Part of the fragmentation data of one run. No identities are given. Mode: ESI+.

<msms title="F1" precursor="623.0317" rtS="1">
<mz>540.0037 623.0316 477.9854 558.0151 393.9632 475.9888 455.9829 413.9700 331.9433 415.9657 351.9500 541.0074 289.9299 457.9789 269.9225 290.9146 291.9252 333.9399 353.9455 395.9585 373.9551 287.9344</mz>
<ab>100 87 37 33 25 23 20 15 14 13 9 9 7 7 5 5 5 5 5 5 5 4</ab>
</msms>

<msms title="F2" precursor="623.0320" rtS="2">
<mz>540.0039 623.0317 477.9850 558.0147 393.9635 475.9890 455.9827 413.9697 415.9653 331.9431 351.9505 541.0058 289.9302 457.9776 269.9221 329.9468 290.9143 395.9590 287.9350 353.9460 333.9384 291.9261</mz>
<ab>100 89 40 32 25 24 22 17 14 13 10 10 9 7 6 6 5 5 5 5 5 5</ab>
</msms>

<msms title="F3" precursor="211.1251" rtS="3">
<mz>154.0490 211.1254 138.1012 70.0291 98.0284 183.1283 114.0623 122.9950 153.0422 111.9975 104.9822 86.0636 155.1303 194.0963 155.0546 116.9837 166.1018 121.0047 197.1101 137.0450 127.0607 92.9856</mz>
<ab>100 80 75 75 37 26 24 18 14 12 11 11 10 10 9 8 8 7 6 6 6 5</ab>
</msms>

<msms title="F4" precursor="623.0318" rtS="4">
<mz>540.0037 623.0322 477.9852 558.0151 393.9634 475.9898 455.9826 413.9704 415.9653 331.9435 541.0063 351.9501 289.9307 457.9778 353.9477 290.9140 269.9225 329.9485 291.9255 373.9552 311.9360 125.9639</mz>
<ab>100 88 41 35 28 26 22 17 16 13 10 10 8 7 6 6 6 5 5 5 5 4</ab>
</msms>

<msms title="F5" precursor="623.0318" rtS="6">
<mz>540.0040 623.0319 477.9850 558.0150 393.9629 475.9892 455.9814 413.9705 331.9431 415.9654 541.0062 351.9498 289.9301 457.9783 353.9448 269.9214 373.9558 290.9137 395.9597 291.9247 329.9476 311.9356</mz>
<ab>100 87 36 31 23 22 20 14 13 12 10 9 8 6 5 5 5 4 4 4 4 4</ab>
</msms>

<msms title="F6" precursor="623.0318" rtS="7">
<mz>540.0037 623.0317 477.9854 558.0154 393.9630 475.9890 455.9818 413.9708 415.9659 331.9434 541.0051 351.9500 289.9302 457.9788 333.9389 353.9460 125.9635 290.9148 291.9262 269.9224 287.9337 373.9555</mz>
<ab>100 89 38 32 24 22 21 16 14 13 10 10 9 7 5 5 5 5 5 5 4 4</ab>
</msms>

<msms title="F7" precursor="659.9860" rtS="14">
<mz>191.0562 219.0650 254.9657 186.9751 104.9619 268.9826 240.9519 228.9638 262.9647 355.0693 341.0602 235.0410 207.0307 177.0383 158.9403 350.9101 202.9514 172.9549 344.9713 226.9306 273.0664 295.9917</mz>
<ab>100 92 40 34 26 23 22 12 12 10 9 9 9 8 8 8 8 8 7 7 7 7</ab>
</msms>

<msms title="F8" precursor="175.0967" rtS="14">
<mz>70.0292 118.9907 130.0706 100.9763 137.0028 104.9622 114.9950 98.0287 116.0417 133.0078 175.0943 96.9821 158.0684 72.0453 60.0178 110.9754 71.0128 151.0197 118.0561 84.9784</mz>
<ab>100 24 18 17 9 6 6 6 5 5 5 4 4 3 3 3 3 3 3 2</ab>
</msms>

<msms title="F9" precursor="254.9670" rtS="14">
<mz>195.0922 167.0948 125.0431 196.0954 194.1080 98.0284 168.0983 166.1104 122.0680 70.0291</mz>
<ab>100 37 20 13 12 10 4 4 3 3</ab>
</msms>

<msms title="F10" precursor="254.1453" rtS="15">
<mz>195.0924 167.0947 125.0432 98.0286 194.1082 254.1453 196.0959 70.0292 122.0684 166.1106 168.0984 154.0492</mz>
<ab>100 44 26 15 10 8 7 4 4 3 3 3</ab>
</msms>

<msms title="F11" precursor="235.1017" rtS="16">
<mz>110.0415 235.1018 162.0791 82.0186 217.0897 207.1048 93.0123 83.0265 154.0490 166.0385 70.0291 121.0112 111.0447 149.0462 137.0444 138.0398 81.0106</mz>
<ab>100 44 15 10 8 7 6 6 6 5 5 4 4 3 3 3 3</ab>
</msms>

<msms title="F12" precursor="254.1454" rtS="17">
<mz>195.0925 167.0948 125.0432 98.0286 194.1084 254.1454 196.0960 70.0293 122.0684 166.1107 168.0981 154.0491</mz>
<ab>100 43 27 15 11 8 7 5 4 3 3 3</ab>
</msms>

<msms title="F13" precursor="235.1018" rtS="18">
<mz>110.0415 235.1016 162.0786 82.0185 93.0124 217.0892 83.0265 154.0490 70.0293 207.1043 121.0109 166.0380 111.0441 149.0454 81.0107 137.0445 138.0405 125.0430</mz>
<ab>100 37 14 9 7 6 6 6 6 6 4 4 4 3 3 2 2 2</ab>
</msms>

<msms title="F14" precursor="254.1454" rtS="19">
<mz>195.0924 167.0949 125.0432 98.0287 194.1081 254.1454 196.0953 70.0293 166.1104 122.0682 168.0981 154.0491 197.1058 97.0441</mz>
<ab>100 44 27 15 11 8 8 4 4 4 3 3 2 2</ab>
</msms>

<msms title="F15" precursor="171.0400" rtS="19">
<mz>134.0332 152.0457 135.0368 124.0479 106.0347 123.0395 94.0329 96.0494 153.0492</mz>
<ab>100 19 10 9 7 3 3 2 2</ab>
</msms>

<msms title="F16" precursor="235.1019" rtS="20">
<mz>110.0413 235.1015 162.0789 217.0894 82.0185 207.1044 93.0124 70.0291 154.0492 83.0266 166.0380 149.0461 121.0111 111.0446 81.0104 138.0408 137.0446</mz>
<ab>100 49 16 9 8 7 7 6 6 5 5 4 4 4 3 2 2</ab>
</msms>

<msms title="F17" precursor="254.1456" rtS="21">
<mz>195.0923 167.0945 125.0428 194.1076 98.0284 254.1449 196.0954 70.0292 166.1098 122.0683 168.0976 110.0410 97.0446</mz>
<ab>100 41 22 13 12 9 7 5 4 3 3 3 2</ab>
</msms>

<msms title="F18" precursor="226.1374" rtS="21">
<mz>125.0430 209.1089 154.0490 181.1116 70.0294 84.0472 112.0461 153.0412 210.1121 98.0284 136.0859 141.0764 226.1366 126.0475 169.0733 155.0525 127.0586 211.1240 100.0448</mz>
<ab>100 87 49 19 13 12 8 8 7 6 5 5 5 5 5 3 3 2 2</ab>
</msms>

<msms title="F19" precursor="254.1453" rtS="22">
<mz>195.0922 167.0946 125.0430 98.0285 194.1080 254.1448 196.0956 166.1103 122.0679 70.0292 168.0977 154.0492</mz>
<ab>100 47 26 15 14 8 8 5 4 4 3 2</ab>
</msms>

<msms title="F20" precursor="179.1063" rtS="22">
<mz>84.0471 70.0291 130.0587 86.0629 147.0867 98.9438 129.0758 85.0492 125.0438 91.0218 136.0478 68.0126 119.0211 123.0173 110.0427 71.0315 130.9732 146.9979 120.9798 153.1123 69.0334 124.0232</mz>
<ab>100 58 53 40 14 9 9 6 6 6 5 5 5 5 4 4 4 3 3 3 3 2</ab>
</msms>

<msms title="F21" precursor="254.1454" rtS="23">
<mz>195.0923 167.0947 125.0431 98.0285 194.1081 254.1452 196.0954 70.0292 122.0682 166.1106 168.0983 154.0492 97.0443 220.0902</mz>
<ab>100 52 28 16 15 9 8 5 5 5 4 3 2 2</ab>
</msms>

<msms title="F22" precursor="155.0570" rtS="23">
<mz>155.0569 70.0293 82.0314 127.0583 99.0605 85.0062 110.0333 153.0427 124.0359 98.0278 108.0487 136.0484 84.0478 81.0185 123.0269 80.0162 83.0384 150.9445 68.0134 137.0541 139.0350 130.0371</mz>
<ab>100 77 41 40 16 15 10 10 8 8 7 6 6 5 5 4 4 4 4 4 3 3</ab>
</msms>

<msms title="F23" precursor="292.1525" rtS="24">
<mz>136.0490 275.1242 107.0187 247.1268 84.0473 146.0346 202.1032 169.0742 85.0062 112.0464 129.0746 163.0626 120.0520 135.0413 113.0048 119.0210 141.0762 137.0519 292.1501 276.1258 174.0329 191.0607</mz>
<ab>100 68 66 29 28 28 26 23 19 13 12 11 10 9 9 9 8 8 8 7 7 6</ab>
</msms>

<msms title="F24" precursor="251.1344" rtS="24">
<mz>195.0922 167.0946 125.0429 110.0413 194.1080 98.0284 178.1118 166.1106 70.0294 196.0948 122.0684 251.1343 154.0490 168.0976 97.0441</mz>
<ab>100 48 24 17 14 13 6 5 4 4 4 3 3 3 2</ab>
</msms>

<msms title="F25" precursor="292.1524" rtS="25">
<mz>136.0490 107.0188 275.1237 84.0470 146.0347 202.1028 247.1279 85.0061 169.0747 120.0524 112.0462 163.0621 129.0742 113.0055 135.0410 141.0764 119.0202 276.1268 70.0289 137.0517 292.1529 174.0321</mz>
<ab>100 72 68 36 29 29 28 19 19 18 12 12 11 11 10 9 9 9 7 7 7 7</ab>
</msms>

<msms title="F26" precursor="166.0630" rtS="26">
<mz>120.0523 103.0235 91.0219 93.0375 121.0554 104.0270 77.0040 79.0198 118.0365 105.0145 95.0177 102.0156 119.0438</mz>
<ab>100 97 11 8 7 6 5 5 3 3 3 2 2</ab>
</msms>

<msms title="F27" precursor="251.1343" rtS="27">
<mz>195.0922 167.0947 110.0413 125.0430 98.0284 178.1114 194.1081 196.0957 70.0291 251.1339 122.0681 154.0486 166.0376</mz>
<ab>100 35 26 24 11 8 7 5 4 4 4 2 2</ab>
</msms>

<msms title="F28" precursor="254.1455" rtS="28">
<mz>195.0924 167.0948 125.0431 98.0285 196.0957 254.1452 194.1082 70.0292 122.0680 154.0495 197.1071 168.0980 169.1101</mz>
<ab>100 35 24 13 7 7 6 4 3 3 2 2 2</ab>
</msms>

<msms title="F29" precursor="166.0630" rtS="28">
<mz>120.0522 103.0234 91.0218 93.0376 121.0557 104.0271 79.0196 77.0037 105.0144 119.0440 95.0174 102.0152 118.0358</mz>
<ab>100 90 10 8 8 7 5 5 3 2 2 2 2</ab>
</msms>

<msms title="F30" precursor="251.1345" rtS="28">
<mz>195.0923 110.0414 167.0947 125.0430 178.1118 98.0285 251.1343 194.1081 196.0954 70.0293 122.0679 223.1372 166.0381 83.0268 130.9743 154.0484 93.0125 82.0184</mz>
<ab>100 37 32 22 12 10 6 6 5 4 3 3 3 3 2 2 2 2</ab>
</msms>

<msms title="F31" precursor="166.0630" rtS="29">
<mz>103.0235 120.0522 91.0216 93.0373 121.0556 104.0270 77.0037 79.0197 119.0440 118.0363 105.0144 95.0177 102.0152</mz>
<ab>100 97 12 8 7 6 6 5 3 3 3 3 2</ab>
</msms>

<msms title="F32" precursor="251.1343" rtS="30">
<mz>195.0921 110.0414 167.0951 125.0433 178.1115 98.0284 251.1335 194.1084 70.0291 130.9745 196.0950 136.0369 82.0185 148.9869 223.1365 93.0128 95.0277 84.0471 122.0688 154.0491 83.0267 86.0629</mz>
<ab>100 41 33 22 12 9 7 6 6 5 5 5 3 3 3 3 3 3 3 3 3 3</ab>
</msms>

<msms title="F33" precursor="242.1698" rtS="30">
<mz>141.0762 225.1419 113.0781 197.1444 181.0755 152.1190 84.0474 112.0461 86.0636 125.0432 113.0046 85.0063 170.0820 169.0741 98.9435 70.0294 242.1680 180.1173 114.0133 110.0413 111.9984 153.0784</mz>
<ab>100 83 59 54 50 50 40 29 25 22 22 21 13 13 11 10 10 10 9 8 6 6</ab>
</msms>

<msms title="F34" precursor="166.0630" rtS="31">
<mz>103.0234 120.0523 91.0216 93.0377 121.0559 104.0270 79.0198 77.0038 119.0437 102.0152 118.0362 105.0141 95.0178</mz>
<ab>100 97 12 8 8 7 5 5 3 3 3 3 3</ab>
</msms>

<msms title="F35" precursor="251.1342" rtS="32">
<mz>195.0924 110.0412 167.0948 125.0428 130.9748 136.0361 148.9873 98.0286 178.1116 70.0293 194.1091 84.0475 251.1343 166.9991 107.0193 120.0527 196.0946 98.9437 166.0376 154.0489 83.0263 122.0683</mz>
<ab>100 41 33 23 16 14 11 10 9 8 8 7 6 6 4 4 4 3 3 3 3 3</ab>
</msms>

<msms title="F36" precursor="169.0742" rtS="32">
<mz>70.0292 98.0291 104.0271 169.0738 121.0553 96.0487 72.0091 120.0520 103.0234 134.0332 141.0760 154.0476 124.0483 152.0469 92.0253 94.0398 68.0139 167.0586 95.0278 99.0325 82.0313 122.0586</mz>
<ab>100 40 39 39 35 24 21 17 12 11 10 6 6 6 4 4 3 3 3 3 3 3</ab>
</msms>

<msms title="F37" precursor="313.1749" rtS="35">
<mz>70.0289 155.0575 127.0594 169.1103 129.0748 180.0652 204.1134 169.0746 141.0762 130.0377 84.0467 110.0409 130.0593 226.1005 254.1342 120.0521 147.0880 167.0602 186.1033 275.1557 298.1416 197.1100</mz>
<ab>100 99 95 86 85 84 76 52 45 41 40 35 34 33 29 28 28 26 25 22 22 21</ab>
</msms>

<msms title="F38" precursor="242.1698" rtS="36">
<mz>141.0764 225.1415 113.0778 152.1188 197.1444 84.0473 86.0632 112.0460 113.0050 170.0828 85.0064 181.0753 180.1170 96.0489 114.0116 226.1436 242.1695 169.0748 129.0749 98.9436 70.0289 142.0785</mz>
<ab>100 94 71 58 54 39 30 28 23 17 15 14 12 11 11 9 9 9 8 6 6 6</ab>
</msms>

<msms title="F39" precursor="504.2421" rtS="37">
<mz>244.1125 147.0512 233.1108 245.1148 136.0485 70.0292 227.0860 130.0220 183.1274 261.1060 129.0744 407.1864 189.0656 115.0571 127.0593 234.1171 171.0532 86.0629 276.1575 141.0762 211.0869 226.1017</mz>
<ab>100 34 24 11 10 10 8 8 6 5 5 4 4 4 3 3 3 3 3 3 2 2</ab>
</msms>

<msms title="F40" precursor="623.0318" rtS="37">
<mz>540.0034 623.0309 477.9845 558.0148 393.9632 475.9896 455.9821 413.9694 331.9430 415.9651 541.0071 351.9502 289.9305 457.9774 290.9133 353.9456 395.9590 333.9384 269.9226 125.9633 373.9562 291.9254</mz>
<ab>100 87 39 32 25 23 21 15 15 14 9 9 8 6 6 5 5 5 5 5 5 5</ab>
</msms>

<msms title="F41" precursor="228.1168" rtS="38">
<mz>141.0759 113.0777 85.0059 70.0294 169.0747 84.0475 86.0625 211.0883 113.0053 96.0490 130.0586 110.0417 129.0751 120.0523 125.0424 181.0762 130.9737 148.9867 142.0801 124.0475 147.0860 98.0290</mz>
<ab>100 72 23 21 18 17 14 13 9 8 6 6 6 5 5 5 4 4 4 4 4 4</ab>
</msms>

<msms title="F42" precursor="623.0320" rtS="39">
<mz>540.0036 623.0311 477.9842 558.0142 393.9627 475.9893 455.9823 413.9696 331.9430 415.9657 541.0063 351.9505 289.9297 457.9781 290.9142 395.9587 269.9222 353.9460 373.9550 291.9259 287.9331 333.9397</mz>
<ab>100 94 39 32 25 22 21 16 14 13 10 10 9 6 5 5 5 5 5 4 4 4</ab>
</msms>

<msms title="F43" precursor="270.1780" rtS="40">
<mz>211.1250 183.1276 98.0285 270.1767 141.0758 138.1013 166.0989 113.0780 212.1282 70.0291 86.0630 184.1317 253.1496 110.0339 84.0474 127.0592 129.0750 155.0562 112.0575 182.1438 210.1409 148.9856</mz>
<ab>100 71 22 16 14 13 13 8 7 7 6 6 5 5 4 4 3 3 3 3 2 2</ab>
</msms>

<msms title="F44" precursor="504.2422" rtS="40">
<mz>244.1123 147.0514 233.1108 245.1158 130.0223 136.0494 227.0847 70.0292 261.1078 407.1872 129.0740 183.1290 234.1139 276.1538 155.0585 259.1300 211.0887 86.0270 84.0474</mz>
<ab>100 38 20 14 12 11 11 10 6 6 6 5 4 3 3 3 3 2 2</ab>
</msms>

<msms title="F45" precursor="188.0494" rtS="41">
<mz>118.0363 143.0470 115.0248 142.0391 146.0343 91.0218 144.0540 117.0290 116.0309 170.0369 119.0394 155.0353 141.0305 127.0267 103.0232 128.0223 147.0381</mz>
<ab>100 77 44 30 26 23 23 21 9 9 6 3 3 3 3 2 2</ab>
</msms>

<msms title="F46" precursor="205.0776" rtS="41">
<mz>118.0363 146.0344 143.0471 144.0546 132.0536 142.0391 115.0249 170.0370 130.0378 117.0291 159.0675 188.0492 91.0216 119.0395 147.0376 116.0287 160.0521 155.0359 145.0577 131.0428</mz>
<ab>100 74 44 35 26 23 23 17 16 16 12 9 9 5 5 3 2 2 2 2</ab>
</msms>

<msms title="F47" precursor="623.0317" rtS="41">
<mz>623.0314 540.0037 477.9841 558.0144 393.9625 475.9888 455.9815 413.9698 415.9648 331.9430 541.0056 351.9495 289.9300 457.9767 269.9215 395.9595 373.9554 333.9385</mz>
<ab>100 95 36 32 23 22 20 13 13 13 9 8 7 6 5 4 4 4</ab>
</msms>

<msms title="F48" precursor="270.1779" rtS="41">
<mz>211.1250 183.1276 98.0284 166.0990 270.1770 141.0764 138.1013 212.1278 113.0776 86.0631 184.1299 253.1481 70.0286 110.0308 84.0477 182.1443 210.1400 120.0526</mz>
<ab>100 78 25 14 13 11 11 7 6 5 4 4 3 3 3 2 2 2</ab>
</msms>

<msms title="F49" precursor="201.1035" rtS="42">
<mz>118.0363 143.0472 146.0346 115.0248 144.0553 130.0381 142.0389 132.0540 117.0293 91.0221 170.0372 98.9436 159.0679 188.0495 116.9568 86.0632</mz>
<ab>100 49 48 25 24 23 20 20 19 16 14 11 10 5 4 4</ab>
</msms>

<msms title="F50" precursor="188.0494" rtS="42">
<mz>118.0364 143.0470 115.0251 91.0216 142.0390 117.0290 146.0347 144.0541 116.0311 170.0370 119.0394 155.0351 128.0229 103.0229 147.0374 127.0262 141.0306 140.0235</mz>
<ab>100 77 49 30 29 25 22 20 10 9 7 3 3 2 2 2 2 2</ab>
</msms>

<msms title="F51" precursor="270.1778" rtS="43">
<mz>211.1247 183.1275 98.0286 166.0993 141.0765 270.1769 138.1016 212.1276 113.0777 86.0625 184.1315 253.1507 110.0309 70.0289 84.0466 112.0580</mz>
<ab>100 76 29 13 12 12 11 8 6 6 6 4 4 3 3 3</ab>
</msms>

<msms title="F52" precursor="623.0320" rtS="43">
<mz>540.0034 623.0310 477.9853 558.0144 393.9625 475.9889 455.9819 413.9701 415.9655 331.9432 541.0067 351.9498 289.9301 457.9766 269.9218 353.9445 287.9343 290.9153 395.9595 333.9376 311.9349 291.9260</mz>
<ab>100 90 39 32 23 22 20 16 15 12 11 8 7 6 5 5 5 5 4 4 4 4</ab>
</msms>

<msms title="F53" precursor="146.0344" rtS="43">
<mz>91.0217 117.0285 118.0360 143.0470 144.0538 115.0253 113.0003 142.0393 116.0286 89.0062 128.0216 92.0258 119.0389 127.0237 146.0348 111.9913 90.0128 103.0229 65.0018 129.0274</mz>
<ab>100 61 49 31 24 19 15 7 6 6 6 5 5 4 4 4 4 3 3 3</ab>
</msms>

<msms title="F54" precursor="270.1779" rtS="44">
<mz>211.1248 183.1276 98.0286 166.0994 141.0762 138.1013 270.1774 113.0783 184.1299 212.1276 70.0291 86.0638 110.0342 253.1492 84.0473 165.1153 155.0579 129.0757 182.1428 225.1515</mz>
<ab>100 71 22 15 13 12 12 6 6 6 4 4 3 3 3 3 2 2 2 2</ab>
</msms>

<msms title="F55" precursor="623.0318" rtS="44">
<mz>540.0035 623.0317 477.9844 558.0149 393.9625 475.9891 455.9825 415.9658 413.9707 331.9432 541.0064 351.9496 457.9769 289.9294 353.9454 333.9396 373.9560 352.9346 329.9467 291.9247 395.9609 311.9367</mz>
<ab>100 92 35 32 25 21 20 13 12 11 10 9 7 7 5 4 4 4 4 4 4 4</ab>
</msms>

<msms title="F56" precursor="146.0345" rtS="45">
<mz>91.0216 117.0283 118.0356 144.0554 143.0470 115.0254 89.0052 116.0295 92.0257 119.0398 103.0211 90.0130 128.0238 112.9999 111.9917 144.0216 127.0246 142.0386 65.0028 146.0350</mz>
<ab>100 75 55 28 28 28 9 7 6 5 5 4 4 4 4 4 4 3 3 3</ab>
</msms>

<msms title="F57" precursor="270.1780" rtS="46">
<mz>211.1249 183.1275 98.0285 270.1772 166.0994 138.1014 141.0759 212.1283 113.0776 184.1310 86.0631 253.1508 70.0288 110.0313 165.1147 125.0437 112.0560 155.0585</mz>
<ab>100 78 28 17 16 15 14 10 8 7 6 4 4 4 4 3 3 3</ab>
</msms>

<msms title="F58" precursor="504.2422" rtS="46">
<mz>244.1126 147.0512 233.1100 245.1149 136.0487 227.0849 130.0222 70.0291 261.1086 234.1140 407.1848 188.0482 129.0748 276.1552</mz>
<ab>100 35 22 15 9 9 9 8 5 3 3 3 2 2</ab>
</msms>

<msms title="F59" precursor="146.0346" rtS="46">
<mz>91.0221 117.0287 118.0363 144.0537 143.0471 115.0252 116.0275 89.0055 65.0021 142.0381 90.0132 92.0243 144.0228 128.0253 119.0402 146.0342 111.9896 103.0229 112.9992 129.0260</mz>
<ab>100 89 69 39 37 30 10 10 8 8 7 6 5 4 4 3 3 3 3 2</ab>
</msms>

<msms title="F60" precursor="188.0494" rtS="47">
<mz>118.0363 143.0470 115.0251 91.0217 142.0392 146.0347 117.0292 144.0541 116.0307 170.0371 119.0395 155.0360 147.0383 127.0263 141.0307</mz>
<ab>100 73 49 29 26 23 22 22 9 8 7 3 2 2 2</ab>
</msms>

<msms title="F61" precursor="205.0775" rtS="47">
<mz>118.0364 146.0346 143.0472 144.0549 132.0538 115.0251 142.0392 130.0379 117.0294 170.0371 159.0676 91.0218 188.0492 119.0395 147.0380 116.0294 160.0519 155.0358 145.0582</mz>
<ab>100 69 44 34 27 22 22 17 16 16 11 9 8 5 4 3 2 2 2</ab>
</msms>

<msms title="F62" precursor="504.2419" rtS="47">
<mz>244.1124 147.0510 233.1113 245.1150 227.0846 70.0289 136.0485 130.0223 261.1076 407.1872 188.0492 234.1145 148.0543 129.0746</mz>
<ab>100 37 23 14 10 10 7 7 5 3 3 3 3 2</ab>
</msms>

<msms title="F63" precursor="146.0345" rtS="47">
<mz>91.0218 117.0282 118.0356 143.0469 144.0533 115.0254 89.0055 90.0135 116.0278 142.0378 119.0392 65.0028 92.0251 103.0225 146.0370 128.0286 112.9999</mz>
<ab>100 81 61 29 24 23 7 6 5 5 5 5 4 4 3 3 3</ab>
</msms>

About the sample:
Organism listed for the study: Skin microbe isolates
Instrument: impact HD
Sample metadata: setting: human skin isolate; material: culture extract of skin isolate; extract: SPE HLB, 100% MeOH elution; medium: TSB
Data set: Human Skin Microbiome Isolates
Tags: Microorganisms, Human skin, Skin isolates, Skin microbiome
